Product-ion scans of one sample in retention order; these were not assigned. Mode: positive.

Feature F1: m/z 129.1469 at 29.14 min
55.055   14.3
55.965   2.4
57.071   59.1
58.066   18.5
69.070   4.8
85.102   100.0
129.147   60.6

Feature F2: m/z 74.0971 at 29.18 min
56.050   73.0
57.054   3.6
74.097   100.0

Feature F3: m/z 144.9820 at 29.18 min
58.066   8.0
60.082   3.1
62.930   16.1
84.081   2.8
88.076   4.3
103.956   4.1
112.112   2.3
121.966   100.0
144.982   6.9

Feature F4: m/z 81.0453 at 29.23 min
53.003   7.7
53.998   17.7
54.035   100.0
79.055   6.6
81.045   35.4

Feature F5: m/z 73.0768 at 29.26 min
56.050   100.0
57.054   2.7
73.077   37.3

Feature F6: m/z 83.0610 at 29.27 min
55.055   6.5
56.050   14.5
77.994   5.5
83.061   100.0

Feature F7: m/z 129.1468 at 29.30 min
55.055   5.6
57.071   51.2
58.066   17.1
74.097   4.6
85.102   100.0
99.088   2.8
110.097   5.8
129.147   52.1

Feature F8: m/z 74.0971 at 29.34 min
56.050   73.3
57.054   3.1
74.097   100.0

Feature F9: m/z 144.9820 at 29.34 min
58.066   6.8
60.082   2.8
62.930   16.5
84.081   4.3
88.076   5.0
103.956   2.9
112.112   2.1
121.966   100.0
122.970   2.1
144.982   7.9

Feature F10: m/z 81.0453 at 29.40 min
53.003   2.5
53.039   2.1
53.998   16.2
54.035   100.0
79.055   3.5
81.045   35.9

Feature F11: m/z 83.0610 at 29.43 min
50.980   5.5
55.055   12.4
56.050   28.4
83.061   100.0

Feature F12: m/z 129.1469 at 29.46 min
51.033   3.0
55.055   7.0
57.071   49.2
58.066   15.3
69.071   4.0
74.097   4.5
85.102   100.0
108.036   3.7
129.147   64.1

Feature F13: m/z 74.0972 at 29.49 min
56.050   72.2
57.054   2.9
74.097   100.0

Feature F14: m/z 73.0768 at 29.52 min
56.050   100.0
57.054   2.2
73.077   40.3

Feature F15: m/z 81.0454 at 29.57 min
53.003   6.3
53.039   2.2
53.998   12.4
54.035   100.0
79.055   3.0
81.045   33.5

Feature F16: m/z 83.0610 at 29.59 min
54.412   4.9
55.055   5.7
56.050   27.7
83.061   100.0

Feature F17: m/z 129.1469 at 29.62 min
55.055   10.7
57.071   55.8
58.066   15.8
65.929   2.6
74.097   6.4
85.102   100.0
123.874   2.6
129.147   44.6

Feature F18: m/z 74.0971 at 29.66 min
56.050   74.7
57.054   3.9
74.097   100.0

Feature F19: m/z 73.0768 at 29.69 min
56.050   100.0
57.054   2.4
73.077   39.8

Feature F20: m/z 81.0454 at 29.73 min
53.003   6.4
53.998   17.6
54.035   100.0
79.055   3.7
81.045   31.3

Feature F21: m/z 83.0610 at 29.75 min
55.055   9.6
56.050   12.3
68.038   5.5
83.061   100.0

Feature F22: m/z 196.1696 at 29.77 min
81.070   0.6
196.169   100.0

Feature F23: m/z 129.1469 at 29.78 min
55.055   7.2
57.071   65.9
58.066   22.8
59.069   3.3
74.097   5.9
85.102   100.0
91.064   3.4
129.147   60.7

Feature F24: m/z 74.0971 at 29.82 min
56.050   73.7
57.054   3.0
74.097   100.0

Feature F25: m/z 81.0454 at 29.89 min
53.003   7.6
53.039   2.4
53.998   16.6
54.035   100.0
79.055   3.5
81.045   31.7

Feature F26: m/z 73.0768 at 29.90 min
56.050   100.0
57.054   2.6
73.077   38.8

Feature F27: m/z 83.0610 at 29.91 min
51.902   4.3
55.055   6.7
56.050   24.4
83.061   100.0

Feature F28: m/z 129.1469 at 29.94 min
55.055   12.5
57.071   54.8
58.066   17.1
74.097   6.2
83.086   3.7
85.102   100.0
103.892   3.1
110.097   3.4
129.147   49.9

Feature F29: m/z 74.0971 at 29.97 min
56.050   77.4
57.046   1.6
57.054   3.8
74.097   100.0

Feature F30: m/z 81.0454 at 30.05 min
53.003   8.9
53.039   2.0
53.998   14.7
54.035   100.0
79.055   6.1
81.045   40.2

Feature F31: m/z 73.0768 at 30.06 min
56.050   100.0
57.054   2.5
73.077   37.1

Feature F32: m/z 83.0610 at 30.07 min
52.279   4.1
55.055   12.5
56.050   26.7
61.206   5.2
69.868   4.8
83.061   100.0

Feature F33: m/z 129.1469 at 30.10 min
55.055   14.4
57.071   62.2
58.066   18.0
69.070   3.4
74.097   4.8
85.102   100.0
129.147   57.1

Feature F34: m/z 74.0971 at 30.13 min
56.050   72.2
57.054   3.4
74.097   100.0

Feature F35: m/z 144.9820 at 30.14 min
58.066   8.6
59.069   2.5
60.082   3.4
62.930   19.5
84.082   3.1
88.076   5.2
103.956   3.4
112.112   2.9
121.966   100.0
144.982   7.7

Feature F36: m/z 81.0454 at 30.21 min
53.003   6.8
53.039   2.1
53.998   20.1
54.035   100.0
79.055   8.2
81.045   45.7

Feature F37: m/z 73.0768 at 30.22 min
56.050   100.0
57.054   2.0
73.077   39.0

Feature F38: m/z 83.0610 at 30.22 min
52.337   5.3
55.055   9.8
56.050   14.7
59.170   6.1
63.149   6.1
83.061   100.0

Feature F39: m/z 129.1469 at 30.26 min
55.055   7.5
57.071   56.3
58.066   23.0
59.069   3.1
74.097   6.8
85.102   100.0
110.096   4.7
119.079   3.1
129.147   63.4

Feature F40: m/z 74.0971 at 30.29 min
56.050   69.4
57.054   2.7
74.097   100.0

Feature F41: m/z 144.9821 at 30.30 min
57.071   2.3
58.066   8.8
60.082   3.3
62.930   16.3
84.081   4.6
88.076   5.6
103.956   3.6
112.112   2.2
121.966   100.0
144.982   8.0

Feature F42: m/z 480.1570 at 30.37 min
125.107   28.0
223.064   27.2
225.043   14.1
225.142   26.1
299.061   28.3
321.325   16.7
421.360   25.3
422.363   8.7
461.428   100.0
462.431   45.2

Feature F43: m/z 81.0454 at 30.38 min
53.003   5.8
53.998   16.4
54.035   100.0
81.045   37.4

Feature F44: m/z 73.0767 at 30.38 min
56.050   100.0
57.054   2.9
73.077   40.3

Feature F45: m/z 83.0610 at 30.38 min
51.579   4.3
55.055   12.5
56.050   30.0
60.514   5.6
62.428   5.1
74.734   6.3
83.061   100.0

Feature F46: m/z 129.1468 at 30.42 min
54.024   2.5
55.055   13.3
57.071   51.4
58.066   12.9
83.086   3.3
85.102   100.0
129.147   55.0

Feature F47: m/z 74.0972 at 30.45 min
56.050   73.5
57.054   3.7
74.097   100.0

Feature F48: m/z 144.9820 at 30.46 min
57.071   2.4
58.066   8.7
59.069   2.5
60.082   4.9
62.930   18.8
84.081   4.6
88.076   6.4
103.956   4.5
121.966   100.0
144.982   8.4

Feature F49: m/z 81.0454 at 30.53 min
53.003   6.6
53.040   2.9
53.998   14.9
54.035   100.0
55.038   2.7
79.055   2.6
81.045   32.8

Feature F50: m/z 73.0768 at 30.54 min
56.050   100.0
57.054   2.9
73.077   39.3

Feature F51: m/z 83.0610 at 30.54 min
55.055   13.7
56.050   14.2
60.606   5.5
63.230   5.2
71.875   5.7
83.061   100.0

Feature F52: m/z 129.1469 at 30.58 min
53.003   3.6
55.055   9.3
57.071   77.5
58.066   19.4
74.097   8.0
83.087   4.0
85.102   100.0
106.929   4.0
110.097   4.3
129.147   79.2

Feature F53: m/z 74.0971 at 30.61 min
56.050   75.5
57.054   3.6
74.097   100.0

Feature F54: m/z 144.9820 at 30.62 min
57.071   2.9
58.066   9.7
60.082   3.7
62.930   16.2
84.082   3.7
88.076   4.9
103.955   3.0
112.112   3.3
121.966   100.0
144.982   8.7

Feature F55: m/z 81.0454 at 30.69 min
53.003   6.9
53.998   16.2
54.035   100.0
55.038   2.6
81.045   38.7

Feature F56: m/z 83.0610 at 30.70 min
50.964   5.7
55.055   9.0
56.050   10.2
67.055   6.0
83.061   100.0

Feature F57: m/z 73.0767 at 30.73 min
56.050   100.0
57.054   3.0
73.077   39.9

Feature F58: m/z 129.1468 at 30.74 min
55.055   5.7
57.071   60.0
58.066   15.8
69.071   4.4
74.097   6.1
83.086   4.1
85.102   100.0
129.147   43.4

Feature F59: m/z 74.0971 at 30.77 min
56.050   75.8
57.054   3.6
74.097   100.0

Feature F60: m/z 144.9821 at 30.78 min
58.066   9.3
60.082   4.4
62.930   18.0
84.081   3.7
88.076   5.5
103.956   3.8
112.113   3.2
121.966   100.0
122.970   2.6
144.982   8.6

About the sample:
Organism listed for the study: Water
Sample: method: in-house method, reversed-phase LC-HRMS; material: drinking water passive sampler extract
